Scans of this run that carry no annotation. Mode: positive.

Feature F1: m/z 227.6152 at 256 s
183.1019 100
166.0759 29
184.1057 27
199.0742 19
182.0958 17
172.0401 11
181.0882 10
144.0430 9
167.0813 8
165.0701 5
168.0829 4
200.0770 4

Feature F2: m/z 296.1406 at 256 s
197.1178 100
183.1018 25
198.1214 18
230.1536 15
196.1114 11
120.0807 11
182.0946 10

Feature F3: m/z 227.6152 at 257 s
183.1024 100
166.0751 25
184.1073 22
182.0952 19
199.0712 14
181.0871 10
167.0798 9
116.0497 9
172.0385 8
146.0602 7
165.0700 7
92.0534 7
180.0807 6
144.0439 6

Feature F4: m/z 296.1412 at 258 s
197.1179 100
183.1026 30
198.1211 21
196.1117 16
120.0808 14
230.1541 12
182.0940 11
184.1066 5
231.1579 4

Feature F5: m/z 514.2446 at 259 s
211.1338 100
197.1183 17
212.1373 12
210.1268 9
211.0988 7

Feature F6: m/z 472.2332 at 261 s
183.1025 100
184.1051 20
182.0959 10

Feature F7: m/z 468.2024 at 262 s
183.1026 100
184.1053 12
182.0961 12

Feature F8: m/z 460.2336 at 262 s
197.1179 100
183.1017 24
198.1219 15
196.1116 11
182.0947 4

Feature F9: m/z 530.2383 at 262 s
225.1129 100
183.1014 35
226.1162 20
224.1064 11
241.1442 10
197.1190 10
184.0851 9
211.1343 5
156.0781 5

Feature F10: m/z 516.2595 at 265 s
211.1337 100
197.1180 19
212.1373 16
211.0976 14
210.1270 10
516.2600 8

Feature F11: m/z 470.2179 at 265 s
183.1025 100
184.1056 12
182.0963 10

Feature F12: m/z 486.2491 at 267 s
197.1190 100
198.1213 37
196.1117 17

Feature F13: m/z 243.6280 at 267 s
183.1025 100
197.1181 39
184.1057 16
182.0949 16
198.1212 9
196.1114 7
181.0875 5
166.0764 4

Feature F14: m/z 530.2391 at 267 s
197.1184 100
225.1128 85
183.1018 35
198.1209 23
226.1152 13
156.0767 10
528.3445 9
224.1065 7
184.0877 7
184.1055 6

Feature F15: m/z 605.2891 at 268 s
211.0976 100
211.1336 89
212.1010 17
210.0897 13
197.1181 9
212.1370 9
210.1281 9
183.1026 8
315.1410 5
235.1338 4

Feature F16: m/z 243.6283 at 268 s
183.1023 100
197.1184 33
182.0955 24
184.1066 18
198.1224 7
181.0880 6
196.1117 4

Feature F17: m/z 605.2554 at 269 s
211.0976 100
211.1327 19
212.1008 15
210.0920 12
183.1014 9
225.1142 4

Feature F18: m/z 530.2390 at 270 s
225.1128 100
183.1024 29
226.1159 14
224.1064 11
184.0876 7

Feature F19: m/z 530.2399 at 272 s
225.1128 100
183.1031 39
197.1192 17
226.1157 16
184.0853 13
224.1063 10
241.1088 7
211.1329 5
199.1015 5
411.2508 4

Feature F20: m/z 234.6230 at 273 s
183.1020 100
197.1176 76
182.0963 26
172.0393 17
184.1069 16
144.0459 11
198.1230 10
196.1090 10
116.0498 9
166.0751 7
200.1050 7
181.0860 7
163.0627 6
99.0639 5

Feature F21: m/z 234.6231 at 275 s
183.1027 100
197.1183 75
182.0964 19
181.0872 17
144.0439 14
172.0385 13
196.1115 12
198.1209 12
184.1059 12
166.0758 12
155.0845 11
116.0512 9
200.1053 7
91.0487 7

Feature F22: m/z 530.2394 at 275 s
225.1131 100
183.1022 23
241.1084 15
226.1159 12
197.1173 10
272.1285 9
224.1067 8
184.0874 7
199.0974 7

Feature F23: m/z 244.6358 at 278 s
183.1025 100
182.0953 36
197.1181 30
184.1071 18
166.0760 7
143.0723 7
170.0859 6
156.0834 5
144.0436 5
177.0786 5
181.0930 5
198.1204 4
180.0795 4
148.0335 4

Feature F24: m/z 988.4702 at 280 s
211.0969 100
500.2274 19
212.0997 14
210.0911 12
501.2288 6

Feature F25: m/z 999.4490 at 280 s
211.0968 100
212.1001 15
210.0906 11
413.2646 10
500.2292 8

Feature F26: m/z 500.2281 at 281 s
211.0968 100
211.1330 33
197.1174 13
212.1003 12
210.0904 11
183.1021 9
212.1373 7
184.0868 5

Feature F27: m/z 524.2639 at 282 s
235.1333 100
524.2634 62
236.1387 34
234.1269 11
220.1094 9

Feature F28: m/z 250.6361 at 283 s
197.1178 100
198.1212 18
196.1114 13
211.1338 10
182.0942 5

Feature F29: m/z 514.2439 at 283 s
225.1129 100
183.1024 27
226.1163 14
224.1066 7
184.0872 7

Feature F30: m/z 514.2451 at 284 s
225.1132 100
183.1026 31
226.1167 14
224.1068 11
184.0874 7

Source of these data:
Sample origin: Mus musculus
Acquired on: impact
This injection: method: C18 RP-UHPLC, Bruker Maxis Impact, positive ESI; extract: methanol-water (1:1); health: healthy; material: caecum tissue
Project: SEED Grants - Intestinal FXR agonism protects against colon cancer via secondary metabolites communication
